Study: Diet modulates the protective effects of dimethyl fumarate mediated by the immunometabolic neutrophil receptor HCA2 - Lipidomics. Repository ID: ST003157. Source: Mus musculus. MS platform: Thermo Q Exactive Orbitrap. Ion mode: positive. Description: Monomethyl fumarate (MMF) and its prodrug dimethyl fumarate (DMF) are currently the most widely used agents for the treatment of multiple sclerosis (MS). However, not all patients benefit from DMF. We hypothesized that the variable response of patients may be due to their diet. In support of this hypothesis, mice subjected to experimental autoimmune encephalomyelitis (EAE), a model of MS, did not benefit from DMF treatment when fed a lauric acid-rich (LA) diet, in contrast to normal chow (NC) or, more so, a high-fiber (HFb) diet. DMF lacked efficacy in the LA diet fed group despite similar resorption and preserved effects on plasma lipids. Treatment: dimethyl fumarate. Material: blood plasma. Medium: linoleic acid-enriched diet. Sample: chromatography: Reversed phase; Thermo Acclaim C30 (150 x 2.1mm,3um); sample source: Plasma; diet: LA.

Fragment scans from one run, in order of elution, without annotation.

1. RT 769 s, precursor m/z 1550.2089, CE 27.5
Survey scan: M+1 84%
[184.074,10000]

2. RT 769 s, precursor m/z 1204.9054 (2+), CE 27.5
[198.090,487]
[467.257,464]
[605.551,3420]
[606.555,1111]
[627.535,10000]
[628.537,3481]
[751.527,7935]
[752.532,2510]
[810.601,9595]
[811.605,3345]

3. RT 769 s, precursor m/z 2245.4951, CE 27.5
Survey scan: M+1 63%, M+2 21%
[184.074,10000]
[788.623,479]

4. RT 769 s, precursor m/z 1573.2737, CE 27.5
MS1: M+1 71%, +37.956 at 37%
[146.982,525]
[184.074,10000]

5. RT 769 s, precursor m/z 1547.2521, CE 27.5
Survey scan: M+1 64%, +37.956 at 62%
[184.074,10000]

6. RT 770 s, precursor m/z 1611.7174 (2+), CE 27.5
[280.522,1081]
[605.548,2159]
[627.533,6758]
[628.542,1793]
[751.527,6182]
[752.529,1715]
[810.600,10000]
[811.601,3882]
[836.621,3357]
[960.798,1191]

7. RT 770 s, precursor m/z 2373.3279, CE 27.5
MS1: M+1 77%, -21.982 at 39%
[184.074,10000]
[198.090,698]
[605.554,1006]
[627.534,2878]
[628.544,723]
[751.523,2247]
[788.614,762]
[789.612,517]
[810.606,2986]
[811.609,817]

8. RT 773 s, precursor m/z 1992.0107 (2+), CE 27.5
[605.553,1749]
[606.555,466]
[627.534,5894]
[628.537,1620]
[751.527,5566]
[752.531,1533]
[810.601,10000]
[811.604,3196]
[1598.216,725]
[1599.217,574]

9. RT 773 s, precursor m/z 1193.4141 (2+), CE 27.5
[184.074,10000]
[185.077,432]
[605.551,916]
[627.534,2922]
[628.539,538]
[751.530,2024]
[752.532,718]
[788.624,956]
[810.602,2642]
[811.603,584]

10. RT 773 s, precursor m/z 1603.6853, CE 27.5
[125.000,339]
[184.074,10000]
[185.077,664]
[504.347,303]

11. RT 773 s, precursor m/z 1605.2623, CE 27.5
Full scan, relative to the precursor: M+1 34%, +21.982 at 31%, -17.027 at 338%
[125.000,312]
[184.074,10000]
[185.078,1489]
[186.079,495]
[198.089,507]
[504.346,740]
[505.351,391]
[506.363,366]

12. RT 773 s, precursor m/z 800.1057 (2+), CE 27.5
[184.074,10000]
[185.077,654]
[504.350,580]

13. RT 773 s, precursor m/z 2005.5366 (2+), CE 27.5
[605.552,1781]
[627.534,5752]
[628.536,1909]
[650.587,1399]
[751.528,5244]
[752.532,2256]
[774.581,1227]
[810.602,10000]
[811.602,4412]
[833.657,1215]

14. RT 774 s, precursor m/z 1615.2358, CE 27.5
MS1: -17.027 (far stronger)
[162.956,588]
[184.074,10000]
[185.077,403]
[277.932,316]

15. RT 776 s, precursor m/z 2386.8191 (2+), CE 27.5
[605.552,1234]
[627.534,4402]
[628.537,986]
[751.527,4529]
[752.530,1039]
[802.632,477]
[810.601,10000]
[811.604,2367]
[1598.212,1046]
[1599.216,640]

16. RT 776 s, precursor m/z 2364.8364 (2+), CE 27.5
[788.619,10000]
[789.622,2366]
[802.640,674]
[1576.232,3164]
[1577.228,1829]
[1578.218,303]

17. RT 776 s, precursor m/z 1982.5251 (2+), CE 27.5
[605.553,1416]
[627.534,5288]
[628.538,2051]
[751.527,5474]
[752.531,2131]
[788.618,5327]
[789.624,2302]
[810.600,10000]
[811.603,4568]
[1576.231,906]

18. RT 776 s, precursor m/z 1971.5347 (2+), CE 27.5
[788.619,10000]
[789.621,4387]
[790.623,777]
[802.638,413]
[1576.231,2052]
[1577.235,1951]
[1578.231,786]

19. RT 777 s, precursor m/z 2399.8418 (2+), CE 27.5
[605.554,1285]
[627.534,4690]
[628.537,1874]
[751.527,4817]
[752.531,2034]
[774.579,1130]
[810.602,10000]
[811.604,4553]
[833.654,1215]
[1599.210,981]

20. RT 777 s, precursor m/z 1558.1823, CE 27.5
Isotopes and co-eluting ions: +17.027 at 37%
[125.000,325]
[184.074,10000]
[185.078,558]
[789.624,300]

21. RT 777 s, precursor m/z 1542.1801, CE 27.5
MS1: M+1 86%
[125.001,347]
[184.074,10000]
[788.619,544]

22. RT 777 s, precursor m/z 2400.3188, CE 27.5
[184.074,2903]
[198.090,1906]
[605.551,4199]
[627.534,9678]
[628.538,5059]
[650.588,2588]
[751.528,7285]
[752.529,3840]
[810.600,10000]
[811.603,5039]

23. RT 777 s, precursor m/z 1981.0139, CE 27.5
[146.982,1667]
[184.074,10000]
[198.090,688]
[605.553,1070]
[627.534,2690]
[628.544,651]
[751.527,1941]
[788.623,945]
[810.603,2666]
[811.612,587]

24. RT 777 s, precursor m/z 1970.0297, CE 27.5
[184.074,10000]
[788.625,986]

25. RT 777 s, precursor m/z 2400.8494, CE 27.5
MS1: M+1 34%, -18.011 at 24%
[184.074,3411]
[198.090,2389]
[605.552,3228]
[627.534,10000]
[628.538,6030]
[751.526,7056]
[752.528,4053]
[810.600,9878]
[811.604,5210]
[812.610,2177]

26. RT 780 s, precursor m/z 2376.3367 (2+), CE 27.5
[627.534,4082]
[628.537,1359]
[751.527,4641]
[752.535,2123]
[788.617,5122]
[789.621,1602]
[810.602,10000]
[811.602,3701]
[1598.202,1169]
[1599.226,928]

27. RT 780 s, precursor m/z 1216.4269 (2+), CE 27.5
[605.551,2053]
[627.534,6504]
[628.538,2024]
[650.587,10000]
[651.594,2729]
[751.528,5771]
[774.580,5854]
[775.583,2235]
[810.601,6348]
[833.659,3108]

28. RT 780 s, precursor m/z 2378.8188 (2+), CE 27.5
[627.531,4346]
[628.539,2081]
[751.525,4714]
[752.536,2664]
[788.617,4106]
[789.621,3765]
[810.602,10000]
[811.607,5869]
[812.611,1866]
[1578.233,1368]

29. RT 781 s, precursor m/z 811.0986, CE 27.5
[86.097,2759]
[91.950,747]
[146.982,7896]
[184.074,10000]
[605.552,1431]
[627.535,2394]
[628.541,435]
[751.524,510]

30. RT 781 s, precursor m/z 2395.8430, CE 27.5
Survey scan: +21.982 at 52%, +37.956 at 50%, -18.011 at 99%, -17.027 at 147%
[184.074,5439]
[605.556,3083]
[627.534,10000]
[628.536,3740]
[650.588,2849]
[751.528,6733]
[752.534,2474]
[774.580,1918]
[810.600,9136]
[811.602,5820]

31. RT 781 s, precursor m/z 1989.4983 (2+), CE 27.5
[504.348,5137]
[605.558,5942]
[627.539,4441]
[751.518,5356]
[807.598,4221]
[810.601,10000]
[811.610,4302]
[1201.383,3792]
[1201.910,5908]
[1595.690,5620]

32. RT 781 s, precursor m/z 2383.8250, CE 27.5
[184.074,10000]
[606.862,1787]
[627.531,3362]
[751.525,6270]
[752.526,2271]
[810.602,6353]
[1317.424,1893]
[1439.472,2001]
[1958.312,2197]
[2311.020,2651]

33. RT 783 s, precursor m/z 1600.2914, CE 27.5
[146.982,3818]
[184.074,10000]
[606.556,1106]
[627.534,2781]
[628.537,2939]
[629.540,1072]
[751.527,1619]
[752.530,1830]
[810.600,1390]
[811.603,1870]

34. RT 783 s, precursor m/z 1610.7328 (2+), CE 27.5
[627.534,8018]
[628.537,2512]
[650.587,5513]
[751.528,6289]
[752.532,2467]
[774.577,5015]
[775.585,2240]
[810.600,10000]
[811.603,4541]
[833.652,3354]

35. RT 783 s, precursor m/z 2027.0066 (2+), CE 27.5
[605.552,1222]
[627.534,5020]
[628.539,1246]
[751.528,5547]
[752.530,1411]
[802.633,380]
[810.601,10000]
[811.605,3267]
[1598.199,1017]
[1599.222,811]

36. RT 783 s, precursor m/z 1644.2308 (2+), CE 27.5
[605.554,1218]
[627.535,5220]
[628.537,1062]
[650.587,3943]
[751.526,4951]
[752.535,1132]
[774.583,4016]
[810.600,10000]
[811.598,2856]
[833.649,3040]

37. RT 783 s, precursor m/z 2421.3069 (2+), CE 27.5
[605.550,1570]
[627.535,4197]
[628.536,922]
[751.528,4658]
[752.528,1533]
[810.602,10000]
[811.607,3140]
[812.608,699]
[1598.194,994]
[1599.198,951]

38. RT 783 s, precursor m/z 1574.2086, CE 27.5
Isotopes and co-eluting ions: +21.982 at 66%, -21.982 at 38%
[125.000,415]
[184.074,10000]
[627.534,353]
[1211.265,331]

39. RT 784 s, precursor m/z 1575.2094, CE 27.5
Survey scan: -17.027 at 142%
[184.074,10000]
[788.612,351]

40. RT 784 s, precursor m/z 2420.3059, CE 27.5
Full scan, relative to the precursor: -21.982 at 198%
[198.090,1918]
[605.552,3022]
[627.533,9111]
[628.540,2756]
[711.769,1406]
[751.531,7944]
[752.533,1755]
[810.602,10000]
[811.602,2426]
[812.603,1534]

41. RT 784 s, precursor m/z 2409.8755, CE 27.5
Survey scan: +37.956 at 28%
[184.074,1803]
[605.553,2433]
[627.535,7217]
[628.540,1893]
[650.587,5894]
[751.531,6631]
[774.583,3865]
[810.599,10000]
[811.606,2996]
[2289.445,1674]

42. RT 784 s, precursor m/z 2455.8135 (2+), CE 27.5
[605.554,1174]
[627.534,5459]
[628.535,1489]
[751.524,5190]
[752.529,2433]
[810.601,10000]
[811.603,5693]
[1598.199,1772]
[1599.201,1484]
[2789.995,944]

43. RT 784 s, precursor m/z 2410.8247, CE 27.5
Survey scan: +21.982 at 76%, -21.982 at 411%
[605.555,3982]
[627.536,8262]
[628.538,2539]
[650.580,6299]
[751.526,5928]
[752.530,2915]
[774.584,3931]
[775.589,2457]
[810.598,10000]
[811.601,4470]

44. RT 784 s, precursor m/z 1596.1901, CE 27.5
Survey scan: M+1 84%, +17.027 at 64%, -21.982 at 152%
[146.982,9951]
[184.074,10000]
[564.534,3381]
[625.514,5415]
[627.534,5728]
[749.510,3599]
[751.532,4609]
[808.582,4043]
[810.604,6709]
[811.624,3691]

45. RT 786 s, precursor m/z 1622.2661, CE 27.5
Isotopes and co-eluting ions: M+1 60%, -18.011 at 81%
[146.982,6147]
[184.074,2512]
[627.533,5688]
[628.540,2366]
[650.587,10000]
[651.604,5693]
[751.528,3342]
[774.576,6245]
[775.584,3789]
[810.598,2944]

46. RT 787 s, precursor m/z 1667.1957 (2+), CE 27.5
[605.555,1587]
[606.558,787]
[627.534,5630]
[628.536,2739]
[751.527,6128]
[752.532,3064]
[810.601,10000]
[811.604,6631]
[1598.219,657]
[1599.238,916]

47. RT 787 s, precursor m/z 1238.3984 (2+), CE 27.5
[198.090,329]
[605.552,2465]
[606.557,754]
[627.534,8276]
[628.535,2013]
[751.528,6597]
[752.531,1981]
[810.600,10000]
[811.604,3574]
[812.608,312]

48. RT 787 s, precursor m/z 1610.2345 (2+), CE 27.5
[605.554,1832]
[627.534,7061]
[628.541,1407]
[650.588,4705]
[751.527,5479]
[752.534,1827]
[774.580,4546]
[810.600,10000]
[811.607,1851]
[833.654,3035]

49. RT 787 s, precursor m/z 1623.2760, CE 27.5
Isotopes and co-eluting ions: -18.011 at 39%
[146.982,10000]
[184.074,6040]
[627.534,7593]
[628.538,3467]
[650.590,7114]
[651.602,8779]
[751.523,4226]
[774.580,4895]
[775.587,5098]
[810.598,4624]

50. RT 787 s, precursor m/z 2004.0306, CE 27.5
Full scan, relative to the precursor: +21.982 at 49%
[146.982,6094]
[198.089,1726]
[605.553,2551]
[627.534,8706]
[628.538,2498]
[650.584,5049]
[751.527,7690]
[774.579,2323]
[810.601,10000]
[811.607,2808]

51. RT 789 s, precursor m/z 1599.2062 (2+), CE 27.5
[467.254,377]
[605.552,2054]
[606.556,1130]
[627.534,7764]
[628.537,4238]
[751.527,6816]
[752.531,3955]
[810.601,10000]
[811.603,6714]
[1599.226,484]

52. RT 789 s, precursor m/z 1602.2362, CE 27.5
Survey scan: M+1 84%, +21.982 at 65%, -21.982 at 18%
[125.000,301]
[146.982,327]
[184.074,10000]
[814.630,301]

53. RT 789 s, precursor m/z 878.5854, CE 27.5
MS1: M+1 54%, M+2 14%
[86.097,3232]
[146.982,10000]
[467.250,396]
[605.552,2688]
[627.534,7124]
[751.527,3562]
[810.600,2808]

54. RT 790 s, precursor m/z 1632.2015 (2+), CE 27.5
[605.557,1652]
[627.535,5361]
[628.534,2397]
[751.528,5361]
[752.533,1815]
[777.538,609]
[810.602,10000]
[811.603,4431]
[812.599,975]
[2444.636,603]

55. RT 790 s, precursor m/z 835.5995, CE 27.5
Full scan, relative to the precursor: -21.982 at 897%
[86.097,5830]
[91.949,3186]
[91.955,1487]
[146.982,7734]
[184.074,10000]
[185.077,1002]
[651.586,1337]
[652.532,2898]
[652.589,6104]
[776.586,3005]

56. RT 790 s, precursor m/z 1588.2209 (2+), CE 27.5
[627.532,8657]
[628.546,2537]
[751.528,6504]
[752.536,3479]
[788.632,3120]
[810.597,10000]
[811.604,4553]
[1357.098,2278]
[2025.071,2264]
[2401.915,2849]

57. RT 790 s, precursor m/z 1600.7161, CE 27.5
[146.982,4951]
[184.074,10000]
[627.535,3091]
[628.538,3970]
[629.541,1665]
[751.528,1891]
[752.531,2418]
[810.604,1614]
[811.605,2480]
[812.606,1356]

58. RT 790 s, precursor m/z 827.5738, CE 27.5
[86.097,671]
[162.956,781]
[184.074,10000]
[185.077,1265]

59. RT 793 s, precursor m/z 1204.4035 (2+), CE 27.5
[198.089,603]
[605.553,3140]
[606.560,1094]
[627.534,10000]
[628.536,3340]
[751.527,7168]
[752.530,2368]
[810.601,9175]
[811.600,3152]
[2261.595,531]

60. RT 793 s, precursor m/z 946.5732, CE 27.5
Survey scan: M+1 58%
[86.097,3494]
[91.950,5947]
[91.956,1542]
[146.982,10000]
[330.129,1232]
[389.779,1214]
[605.548,3350]
[627.535,7461]
[751.525,4626]
[810.600,4006]

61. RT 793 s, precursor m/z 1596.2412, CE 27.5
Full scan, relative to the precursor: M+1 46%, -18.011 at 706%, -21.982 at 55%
[146.982,10000]
[184.074,7466]
[605.552,2654]
[624.573,5327]
[627.529,6934]
[628.544,2649]
[748.563,5039]
[749.564,4080]
[751.532,5190]
[810.603,2942]

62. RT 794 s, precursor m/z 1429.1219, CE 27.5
[146.982,10000]
[312.772,1709]
[498.357,1897]
[606.555,2393]
[627.529,5669]
[628.534,3579]
[751.527,2551]
[810.589,3486]
[862.517,2018]
[1306.617,1903]

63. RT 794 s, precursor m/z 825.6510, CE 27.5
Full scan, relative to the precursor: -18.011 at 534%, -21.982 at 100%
[86.097,578]
[91.953,648]
[184.074,10000]
[185.078,1827]
[186.079,608]
[642.577,602]
[766.569,314]

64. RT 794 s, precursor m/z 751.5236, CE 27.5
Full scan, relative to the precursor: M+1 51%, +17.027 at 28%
[91.950,2874]
[91.955,1047]
[146.982,10000]
[212.034,921]
[232.014,987]
[246.173,987]
[384.231,1010]
[605.549,1545]
[681.238,983]
[715.792,1079]

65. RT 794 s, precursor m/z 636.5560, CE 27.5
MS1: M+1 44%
[50.994,1985]
[62.723,1863]
[91.950,10000]
[91.955,3884]
[92.594,2371]
[188.723,2471]
[230.361,2255]

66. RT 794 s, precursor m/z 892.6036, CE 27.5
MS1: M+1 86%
[86.097,4287]
[91.950,3916]
[146.982,10000]
[184.075,4829]
[207.167,1542]
[522.778,1672]
[605.550,2316]
[627.531,9268]
[751.518,4087]
[810.606,1686]

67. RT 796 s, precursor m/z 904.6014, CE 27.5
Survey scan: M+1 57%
[86.097,3713]
[91.950,1016]
[146.982,10000]
[164.993,319]
[493.270,450]
[631.568,2185]
[653.550,8145]
[777.543,3657]
[836.618,2793]

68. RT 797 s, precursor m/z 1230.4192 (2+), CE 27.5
[627.534,4539]
[631.568,2256]
[653.550,10000]
[654.551,3171]
[751.524,2671]
[777.542,6226]
[778.550,2052]
[810.597,4368]
[836.617,7114]
[837.616,2554]

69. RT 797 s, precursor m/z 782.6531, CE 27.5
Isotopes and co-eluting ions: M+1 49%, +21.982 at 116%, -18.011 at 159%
[86.097,934]
[91.954,790]
[146.982,2050]
[184.074,10000]
[236.238,461]
[264.269,2361]
[577.518,437]
[599.492,614]

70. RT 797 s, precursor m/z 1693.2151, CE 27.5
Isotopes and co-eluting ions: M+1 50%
[146.982,10000]
[627.536,7998]
[653.552,6904]
[654.550,5127]
[751.530,6040]
[752.527,4265]
[777.550,5381]
[810.604,5664]
[811.615,4285]
[836.621,5249]

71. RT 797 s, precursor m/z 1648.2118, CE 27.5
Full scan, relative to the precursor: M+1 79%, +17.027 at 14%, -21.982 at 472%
[146.982,10000]
[627.533,4270]
[650.591,6455]
[653.554,6499]
[677.556,5137]
[751.529,3647]
[774.583,3459]
[777.549,3323]
[801.540,2629]
[836.613,4536]

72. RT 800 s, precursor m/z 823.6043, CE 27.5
[86.097,399]
[184.074,10000]
[185.077,1160]

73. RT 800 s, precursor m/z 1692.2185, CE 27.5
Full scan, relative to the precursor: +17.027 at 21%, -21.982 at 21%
[146.981,8555]
[627.531,10000]
[653.555,7324]
[751.529,8232]
[777.545,6362]
[806.347,4878]
[810.596,7490]
[836.616,8472]
[1021.588,4890]
[1617.113,5879]

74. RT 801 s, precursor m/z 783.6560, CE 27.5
[86.097,1312]
[91.949,859]
[91.955,614]
[146.982,2891]
[184.074,10000]
[185.077,1306]
[236.239,428]
[264.268,738]
[578.521,490]
[600.503,1448]

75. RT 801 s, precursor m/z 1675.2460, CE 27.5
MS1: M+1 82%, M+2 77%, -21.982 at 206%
[127.383,3074]
[131.141,2932]
[146.981,10000]
[298.146,4246]
[447.873,5059]
[849.573,6978]
[991.866,5645]
[1232.210,5469]

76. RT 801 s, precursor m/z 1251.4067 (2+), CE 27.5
[488.591,2747]
[627.539,9341]
[653.548,3931]
[751.529,6387]
[777.546,3989]
[778.560,4075]
[810.605,10000]
[811.599,3657]
[836.628,5757]
[948.895,3140]

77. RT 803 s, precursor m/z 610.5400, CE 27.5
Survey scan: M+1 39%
[52.043,78]
[91.950,279]
[299.262,284]
[346.334,153]
[610.542,10000]

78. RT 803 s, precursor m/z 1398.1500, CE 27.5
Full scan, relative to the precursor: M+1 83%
[146.982,10000]
[467.251,520]
[605.552,3987]
[627.534,9639]
[751.406,326]
[751.527,4604]
[779.578,356]
[810.600,4380]

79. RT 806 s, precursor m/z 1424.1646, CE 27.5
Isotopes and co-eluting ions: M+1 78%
[101.935,481]
[107.008,444]
[146.982,9253]
[225.837,481]
[631.570,3062]
[653.549,10000]
[777.542,5288]
[836.617,3691]

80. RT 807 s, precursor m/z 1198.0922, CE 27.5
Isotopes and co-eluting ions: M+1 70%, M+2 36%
[91.952,1027]
[338.653,349]
[353.407,398]
[609.529,479]
[610.542,10000]
[779.500,368]
[1153.634,349]

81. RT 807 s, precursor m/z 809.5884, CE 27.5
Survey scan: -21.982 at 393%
[86.097,5186]
[91.950,1442]
[146.982,10000]
[184.074,8584]
[185.077,908]
[604.535,1036]
[625.570,1302]
[626.595,7012]
[750.582,2947]
[809.587,809]

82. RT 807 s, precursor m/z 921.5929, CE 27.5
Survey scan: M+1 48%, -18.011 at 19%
[86.097,2646]
[91.950,3423]
[146.982,10000]
[216.905,1315]
[399.879,1371]
[631.566,2113]
[653.549,8452]
[702.774,1650]
[777.540,5083]
[836.613,2966]

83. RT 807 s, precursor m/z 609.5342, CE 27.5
[78.016,939]
[91.948,1730]
[91.953,2871]
[198.234,1068]
[412.661,1204]
[427.395,1089]
[609.535,10000]

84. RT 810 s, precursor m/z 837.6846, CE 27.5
[86.097,3235]
[87.100,347]
[95.086,378]
[146.982,10000]
[147.985,603]
[184.074,6377]
[632.571,1654]
[653.548,642]
[654.553,4834]
[778.548,1274]

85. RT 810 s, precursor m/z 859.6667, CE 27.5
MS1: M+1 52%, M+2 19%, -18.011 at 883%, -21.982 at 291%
[86.097,2983]
[91.949,4619]
[146.982,4470]
[515.661,1343]
[518.828,1250]
[540.184,1318]
[546.074,1213]
[560.540,1714]
[676.608,10000]
[791.532,2798]

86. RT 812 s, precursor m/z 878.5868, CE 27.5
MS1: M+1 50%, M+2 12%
[86.097,3594]
[91.952,782]
[146.982,10000]
[605.552,2250]
[627.532,6978]
[751.525,3657]
[810.602,2773]

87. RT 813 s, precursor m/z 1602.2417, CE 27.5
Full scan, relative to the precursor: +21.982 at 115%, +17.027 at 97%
[146.982,467]
[166.953,377]
[184.074,10000]
[226.777,507]
[264.391,455]
[264.752,528]
[706.191,700]
[864.895,644]
[961.128,623]

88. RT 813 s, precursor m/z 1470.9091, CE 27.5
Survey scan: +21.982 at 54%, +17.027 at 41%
[126.055,2119]
[138.055,2588]
[186.077,4988]
[204.087,10000]
[264.270,6479]
[414.227,1737]
[546.207,1962]
[779.873,2048]
[852.323,1677]
[858.924,1913]

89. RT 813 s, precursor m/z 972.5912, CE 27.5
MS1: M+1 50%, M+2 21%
[86.097,2222]
[91.947,1785]
[91.953,5020]
[138.059,1255]
[146.982,10000]
[631.566,1829]
[653.548,9053]
[730.555,1340]
[777.538,4294]
[836.612,3140]

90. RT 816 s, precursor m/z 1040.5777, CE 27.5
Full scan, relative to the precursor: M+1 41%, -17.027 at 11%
[86.097,2072]
[91.950,6870]
[127.101,1974]
[146.982,7886]
[165.831,1829]
[416.829,2047]
[631.572,2795]
[653.548,10000]
[777.537,7749]
[836.617,9277]

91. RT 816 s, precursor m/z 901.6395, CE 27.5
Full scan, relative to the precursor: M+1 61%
[86.097,2969]
[91.949,1588]
[91.955,1885]
[150.060,939]
[150.988,805]
[184.074,1844]
[194.983,850]
[650.590,10000]
[774.580,5107]
[833.657,1312]

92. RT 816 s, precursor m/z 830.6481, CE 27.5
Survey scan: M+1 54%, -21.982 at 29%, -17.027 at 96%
[86.097,110]
[91.952,275]
[146.983,138]
[184.074,549]
[217.908,96]
[259.835,115]
[830.651,10000]

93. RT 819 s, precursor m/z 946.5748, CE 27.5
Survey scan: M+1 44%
[86.097,3713]
[91.953,5640]
[146.983,10000]
[346.113,1840]
[573.834,1478]
[605.554,4070]
[627.531,6953]
[751.522,4192]
[810.594,4587]
[862.172,1497]

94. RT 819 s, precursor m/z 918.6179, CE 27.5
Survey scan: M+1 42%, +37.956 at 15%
[86.097,2998]
[91.949,2683]
[91.954,3752]
[146.982,10000]
[483.575,2313]
[653.548,6597]
[768.454,2284]
[777.537,2446]
[818.802,2224]
[836.616,2922]

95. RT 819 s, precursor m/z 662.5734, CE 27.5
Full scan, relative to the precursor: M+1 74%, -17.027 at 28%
[51.639,2385]
[54.490,2494]
[63.590,2211]
[65.433,2384]
[91.953,10000]
[124.345,2729]
[169.706,2551]
[272.581,2686]

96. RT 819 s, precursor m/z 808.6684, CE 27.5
[86.097,3062]
[91.950,1168]
[146.982,7212]
[184.074,10000]
[262.253,1952]
[264.269,1473]
[603.533,1046]
[625.509,1964]
[625.576,1703]
[749.542,956]

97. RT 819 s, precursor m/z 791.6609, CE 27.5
[86.097,421]
[184.074,10000]
[185.078,3459]
[186.078,2300]
[262.254,993]
[263.257,662]
[264.269,1010]
[265.273,579]

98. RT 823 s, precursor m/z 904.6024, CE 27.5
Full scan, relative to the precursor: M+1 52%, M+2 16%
[86.097,3079]
[91.954,405]
[146.982,10000]
[631.568,2192]
[653.550,8643]
[777.544,3604]
[836.615,2869]

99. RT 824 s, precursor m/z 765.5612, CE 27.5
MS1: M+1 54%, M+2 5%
[91.950,8560]
[120.081,3804]
[184.074,3318]
[203.118,6055]
[235.091,10000]
[236.098,3967]
[262.254,5391]
[475.467,3103]
[479.330,2703]
[709.497,4128]

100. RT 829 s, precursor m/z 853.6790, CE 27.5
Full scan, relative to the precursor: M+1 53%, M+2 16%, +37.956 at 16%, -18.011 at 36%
[86.097,2428]
[91.951,1284]
[146.982,2406]
[162.957,969]
[184.074,3013]
[185.077,607]
[622.101,384]
[670.507,565]
[670.613,10000]
[794.618,1753]

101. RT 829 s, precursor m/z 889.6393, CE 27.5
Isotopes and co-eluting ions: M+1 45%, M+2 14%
[70.953,447]
[86.097,2124]
[91.951,2693]
[146.982,1902]
[281.741,344]
[489.371,337]
[638.587,10000]
[657.623,407]
[762.580,5610]
[821.651,1489]

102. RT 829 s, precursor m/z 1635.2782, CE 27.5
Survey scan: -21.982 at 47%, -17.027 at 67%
[146.982,3271]
[225.982,2150]
[363.853,2600]
[638.592,10000]
[639.592,6455]
[653.555,3237]
[762.581,6787]
[853.809,2932]
[890.240,2788]
[1296.552,3579]

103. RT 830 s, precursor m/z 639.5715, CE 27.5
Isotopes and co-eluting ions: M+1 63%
[57.034,4802]
[57.070,8853]
[67.055,3979]
[71.086,9731]
[85.101,6357]
[91.953,10000]
[232.031,4072]
[269.763,4221]
[323.702,4045]
[335.332,5142]

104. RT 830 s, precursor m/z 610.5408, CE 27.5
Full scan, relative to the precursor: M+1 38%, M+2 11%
[54.657,1635]
[83.756,1650]
[88.078,1519]
[88.806,1471]
[91.950,5039]
[94.732,1525]
[115.454,1497]
[149.457,1747]
[185.746,1575]
[610.543,10000]

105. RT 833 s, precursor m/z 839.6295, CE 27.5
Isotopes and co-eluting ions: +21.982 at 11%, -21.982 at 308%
[74.047,396]
[86.097,1375]
[91.952,1511]
[146.982,1880]
[148.987,403]
[184.074,10000]
[185.078,1434]
[634.578,635]
[655.555,490]
[656.558,1648]

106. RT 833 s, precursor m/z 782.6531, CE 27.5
[86.097,937]
[91.951,854]
[146.982,2581]
[184.074,10000]
[262.253,434]
[577.519,573]
[599.502,1134]

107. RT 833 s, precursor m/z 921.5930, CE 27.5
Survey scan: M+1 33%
[86.097,3943]
[91.948,4829]
[91.954,8540]
[146.983,5693]
[222.861,3140]
[258.111,2864]
[513.657,2825]
[653.550,10000]
[670.608,7070]
[794.604,4451]

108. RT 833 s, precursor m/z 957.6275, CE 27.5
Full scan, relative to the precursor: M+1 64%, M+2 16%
[86.097,2030]
[91.950,4783]
[96.099,1543]
[146.982,3364]
[179.992,1788]
[371.274,1708]
[445.133,1716]
[638.583,10000]
[762.574,5732]
[821.631,1570]

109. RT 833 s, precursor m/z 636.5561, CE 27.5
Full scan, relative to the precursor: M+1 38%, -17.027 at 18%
[89.066,6484]
[91.951,10000]
[116.911,6152]
[120.884,6260]
[215.266,7192]
[223.224,6768]
[421.357,9321]
[427.988,7412]
[574.954,6929]

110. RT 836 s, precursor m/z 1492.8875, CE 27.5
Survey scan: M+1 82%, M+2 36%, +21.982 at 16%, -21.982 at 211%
[982.720,898]
[1185.799,10000]
[1448.905,426]

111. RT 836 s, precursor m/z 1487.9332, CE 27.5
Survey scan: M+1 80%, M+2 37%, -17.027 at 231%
[126.055,1882]
[138.055,1394]
[144.066,1597]
[168.066,750]
[186.077,4460]
[204.087,10000]
[264.269,5688]
[282.280,717]
[290.088,1316]
[618.621,1718]

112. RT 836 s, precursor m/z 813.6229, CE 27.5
[86.097,368]
[184.074,10000]
[185.078,406]

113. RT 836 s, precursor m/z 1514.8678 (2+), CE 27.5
[352.064,1798]
[417.318,614]
[955.249,657]
[982.709,703]
[1185.801,10000]
[1293.786,1222]
[1297.308,710]
[1496.847,1724]
[1554.466,782]
[1900.026,706]

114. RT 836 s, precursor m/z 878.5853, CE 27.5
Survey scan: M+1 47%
[86.097,3965]
[91.949,1866]
[146.982,10000]
[184.074,1152]
[581.079,724]
[605.548,1873]
[627.535,8203]
[751.526,4670]
[810.594,2698]
[855.796,693]

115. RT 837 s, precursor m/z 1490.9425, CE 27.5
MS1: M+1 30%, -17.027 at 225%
[126.056,2751]
[138.056,1947]
[144.066,2393]
[186.078,4729]
[204.088,10000]
[205.091,3679]
[264.270,5596]
[290.088,2974]
[897.570,2111]
[1393.783,2219]

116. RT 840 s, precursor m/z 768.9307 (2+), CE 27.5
[184.074,6851]
[242.066,657]
[352.062,7627]
[709.513,1681]
[768.924,1357]
[916.293,842]
[982.708,1409]
[1148.737,801]
[1185.802,10000]
[1186.790,1946]

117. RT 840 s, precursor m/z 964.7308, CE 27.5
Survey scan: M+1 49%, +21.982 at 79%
[91.953,6294]
[107.070,1443]
[123.866,1658]
[264.268,1603]
[268.167,1753]
[282.280,3831]
[300.293,5303]
[593.864,1998]
[622.617,10000]

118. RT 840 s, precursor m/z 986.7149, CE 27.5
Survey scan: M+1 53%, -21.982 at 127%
[91.950,4224]
[129.965,1263]
[146.982,1322]
[289.319,1091]
[603.653,1149]
[653.550,1273]
[769.841,1138]
[802.385,1196]
[826.239,1236]
[986.714,10000]
